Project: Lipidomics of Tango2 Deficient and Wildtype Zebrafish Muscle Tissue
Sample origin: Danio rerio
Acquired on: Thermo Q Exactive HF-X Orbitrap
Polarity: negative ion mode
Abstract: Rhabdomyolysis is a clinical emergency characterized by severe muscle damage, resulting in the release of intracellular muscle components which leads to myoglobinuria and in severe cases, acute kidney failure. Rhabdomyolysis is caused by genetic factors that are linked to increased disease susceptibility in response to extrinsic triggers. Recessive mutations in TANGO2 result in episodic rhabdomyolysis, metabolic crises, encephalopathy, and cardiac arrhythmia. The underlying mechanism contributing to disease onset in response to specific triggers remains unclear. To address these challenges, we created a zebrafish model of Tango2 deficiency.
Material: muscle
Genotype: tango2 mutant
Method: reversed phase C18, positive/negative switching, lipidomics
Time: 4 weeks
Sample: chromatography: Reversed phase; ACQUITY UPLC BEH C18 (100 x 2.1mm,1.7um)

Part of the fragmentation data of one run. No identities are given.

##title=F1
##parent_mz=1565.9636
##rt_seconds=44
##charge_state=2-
138.8226  21 / 177.7462  18 / 202.0744  19 / 218.7378  100 / 272.0554  24 / 598.1657  23 / 601.6937  23 / 751.8048  22 /
1153.1970  23 / 1212.0819  22 / 1405.9574  22

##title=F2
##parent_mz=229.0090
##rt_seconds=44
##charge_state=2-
60.7363  2 / 80.9159  26 / 91.4622  1 / 99.9251  2 / 125.8725  11 / 126.8803  1 / 142.9919  2 / 157.8625  3 /
181.8971  12 / 182.8275  2 / 182.9541  2 / 184.8764  2 / 184.9228  1 / 185.0575  1 / 186.8731  1 / 188.9971  2 /
202.8872  4 / 204.8842  3 / 209.0032  2 / 215.9542  10 / 229.0098  100 / 246.9319  1

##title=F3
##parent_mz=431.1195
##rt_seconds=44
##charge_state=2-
52.1736  6 / 57.0083  7 / 57.4062  6 / 57.6555  6 / 60.7358  16 / 92.9806  8 / 127.4833  6 / 139.3212  7 /
160.8416  9 / 173.0572  41 / 175.8006  7 / 194.2208  7 / 199.0372  76 / 215.9520  76 / 231.0092  14 / 231.0752  100 /
301.7023  12 / 390.9867  13 / 411.0120  32 / 431.1207  22 / 442.2172  7

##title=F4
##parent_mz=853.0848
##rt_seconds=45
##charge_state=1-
60.0744  9 / 60.9216  20 / 213.0138  19 / 613.8003  10 / 653.4384  9 / 853.0850  100

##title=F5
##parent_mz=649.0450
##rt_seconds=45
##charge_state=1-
213.0140  2 / 215.1574  14 / 215.1840  9 / 232.2113  1 / 245.0176  1 / 387.0318  2 / 435.0227  18 / 481.0047  2 /
580.0489  2 / 629.0375  3 / 649.0464  100

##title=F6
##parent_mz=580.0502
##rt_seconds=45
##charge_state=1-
60.9235  1 / 60.9269  2 / 136.8271  1 / 215.0191  2 / 215.0446  11 / 367.0347  10 / 429.0986  1 / 491.0464  1 /
511.0584  1 / 559.0331  2 / 560.0435  2 / 580.0499  100

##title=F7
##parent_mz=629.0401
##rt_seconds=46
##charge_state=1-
50.9903  1 / 60.9218  4 / 194.0592  2 / 213.8483  2 / 215.0200  20 / 215.0463  4 / 301.7048  2 / 352.9385  1 /
370.4357  1 / 609.0351  2 / 611.6561  2 / 629.0395  100

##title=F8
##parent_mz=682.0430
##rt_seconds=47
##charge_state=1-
60.9195  8 / 109.9870  4 / 143.0107  21 / 213.0143  35 / 229.0093  5 / 239.0135  5 / 453.0333  100 / 650.0487  7 /
682.0422  48

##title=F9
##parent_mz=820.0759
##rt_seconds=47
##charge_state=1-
60.9196  49 / 143.9755  21 / 270.7443  24 / 441.7899  19 / 670.0265  22 / 701.7402  24 / 701.8814  23 / 820.0754  100

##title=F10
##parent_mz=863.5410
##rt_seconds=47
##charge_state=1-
60.9219  100 / 213.0149  70 / 435.0183  45 / 701.7651  49 / 701.8782  57

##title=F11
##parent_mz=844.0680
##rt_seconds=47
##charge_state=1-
213.8843  85 / 289.6976  78 / 414.3065  80 / 612.6028  85 / 672.0403  100

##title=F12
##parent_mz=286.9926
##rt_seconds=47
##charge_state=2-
51.9213  3 / 58.5134  2 / 59.0240  4 / 59.1483  2 / 60.6202  5 / 85.4231  3 / 103.5836  3 / 125.8729  3 /
192.5068  3 / 216.9883  3 / 217.5735  14 / 226.9913  4 / 236.9964  4 / 246.9984  3 / 266.9839  13 / 286.9930  100 /
307.9321  3

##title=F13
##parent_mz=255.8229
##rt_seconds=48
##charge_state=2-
217.8501  2 / 218.0953  1 / 219.8455  100 / 255.8224  2

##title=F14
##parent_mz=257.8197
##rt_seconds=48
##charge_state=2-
203.8315  2 / 219.8455  47 / 221.8425  100 / 257.8203  2

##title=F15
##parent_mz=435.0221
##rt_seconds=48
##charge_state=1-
60.9195  1 / 60.9225  1 / 64.8962  1 / 120.0546  1 / 128.8643  1 / 210.8344  1 / 299.6772  1 / 327.0048  2 /
347.0137  3 / 367.0197  1 / 395.0089  1 / 415.0163  2 / 435.0231  100

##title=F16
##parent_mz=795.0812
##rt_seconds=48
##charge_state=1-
58.0168  25 / 60.9156  39 / 60.9187  55 / 107.1045  26 / 108.0410  26 / 213.0142  35 / 310.9620  28 / 480.7914  31 /
532.8210  33 / 702.2131  42 / 795.0784  100

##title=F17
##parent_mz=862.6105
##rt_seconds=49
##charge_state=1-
213.0149  100 / 361.4213  46

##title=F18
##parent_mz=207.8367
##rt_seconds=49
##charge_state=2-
103.9192  1 / 122.8935  1 / 125.8725  53 / 127.8695  100 / 157.8625  13 / 159.8596  26 / 162.8387  41 / 162.9822  1 /
163.8465  42 / 163.9859  2 / 207.8372  6 / 219.2903  1

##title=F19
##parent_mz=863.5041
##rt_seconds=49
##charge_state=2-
60.7870  15 / 135.2927  8 / 138.2767  8 / 166.8307  8 / 196.7352  9 / 213.0132  16 / 215.5827  100 / 245.9164  8

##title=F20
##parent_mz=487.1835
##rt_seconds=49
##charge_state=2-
60.9207  13 / 60.9235  7 / 73.0397  66 / 82.2488  7 / 84.0270  7 / 85.0397  11 / 101.0045  6 / 121.5214  6 /
166.9339  7 / 173.0579  10 / 190.3288  7 / 250.9885  7 / 259.1069  100 / 318.7348  7 / 487.1812  51 / 498.3333  8

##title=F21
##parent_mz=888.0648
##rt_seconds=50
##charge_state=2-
70.2638  48 / 88.6310  64 / 101.1247  48 / 114.1753  42 / 125.0120  58 / 146.3481  46 / 246.1458  49 / 332.3111  60 /
335.9493  50 / 481.1454  58 / 702.3499  100

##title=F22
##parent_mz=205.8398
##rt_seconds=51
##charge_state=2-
118.9922  1 / 122.8933  1 / 123.8770  2 / 125.8725  100 / 157.8626  27 / 160.8417  29 / 161.8495  26 / 162.9824  3 /
205.8401  4 / 215.7629  4 / 223.8397  1

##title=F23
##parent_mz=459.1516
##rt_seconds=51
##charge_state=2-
51.3319  3 / 54.7102  3 / 60.9214  6 / 94.8480  3 / 102.7709  3 / 121.7479  3 / 136.8341  3 / 141.8346  4 /
160.8407  4 / 162.8387  5 / 177.0034  3 / 182.1093  4 / 196.6935  3 / 215.6862  4 / 215.7144  6 / 215.7480  22 /
215.7793  6 / 245.0907  100 / 362.6141  4 / 395.4184  4 / 456.3902  4 / 459.1519  26

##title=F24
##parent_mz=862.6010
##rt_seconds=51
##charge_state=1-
138.8493  23 / 213.0149  46 / 218.9841  100 / 219.0106  57 / 369.0088  25 / 584.1927  28

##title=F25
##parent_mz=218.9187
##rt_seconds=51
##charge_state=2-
60.9206  25 / 61.9874  18 / 127.8696  43 / 128.8699  38 / 129.8666  100 / 160.8415  89 / 161.8566  19 / 166.8660  20 /
170.9875  16 / 172.8821  15 / 174.9894  86 / 175.0371  23 / 184.8768  27 / 198.9817  41 / 198.9994  26 / 201.8347  87 /
201.8795  21 / 202.8863  25 / 237.8543  15

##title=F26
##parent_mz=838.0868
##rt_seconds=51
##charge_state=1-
60.9160  46 / 60.9192  51 / 67.9367  28 / 68.9926  29 / 88.0276  33 / 351.0482  32 / 439.9717  33 / 496.9319  35 /
582.7125  33 / 701.9443  55 / 838.0797  100

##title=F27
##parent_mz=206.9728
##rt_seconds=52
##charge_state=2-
60.9207  2 / 61.9874  2 / 75.0022  5 / 99.9249  1 / 118.9922  53 / 125.8724  35 / 126.8728  4 / 127.8695  64 /
140.9951  1 / 157.8626  10 / 159.8595  18 / 160.8668  2 / 162.8384  25 / 162.9824  100 / 163.8464  27 / 163.9860  1 /
164.8952  1 / 166.9918  1 / 174.8614  2 / 178.9927  2 / 206.9717  24

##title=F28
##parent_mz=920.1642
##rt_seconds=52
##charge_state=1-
216.7715  100 / 301.6979  20 / 444.8462  15 / 493.8055  15 / 668.3541  16 / 840.8939  17 / 920.1661  27

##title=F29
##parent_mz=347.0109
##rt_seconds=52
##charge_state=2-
60.8522  3 / 60.8551  4 / 72.2885  2 / 73.8159  2 / 112.6850  2 / 128.8379  3 / 162.8380  3 / 189.1014  3 /
215.2258  14 / 215.2521  18 / 235.3473  2 / 258.8217  2 / 306.9984  7 / 327.0067  26 / 347.0121  100

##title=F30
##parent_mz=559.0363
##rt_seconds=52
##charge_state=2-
57.7981  2 / 60.6537  3 / 88.3913  2 / 99.0083  2 / 119.5421  2 / 162.9460  2 / 174.8267  2 / 200.8150  2 /
217.0057  12 / 386.0237  2 / 539.0223  2 / 559.0359  100
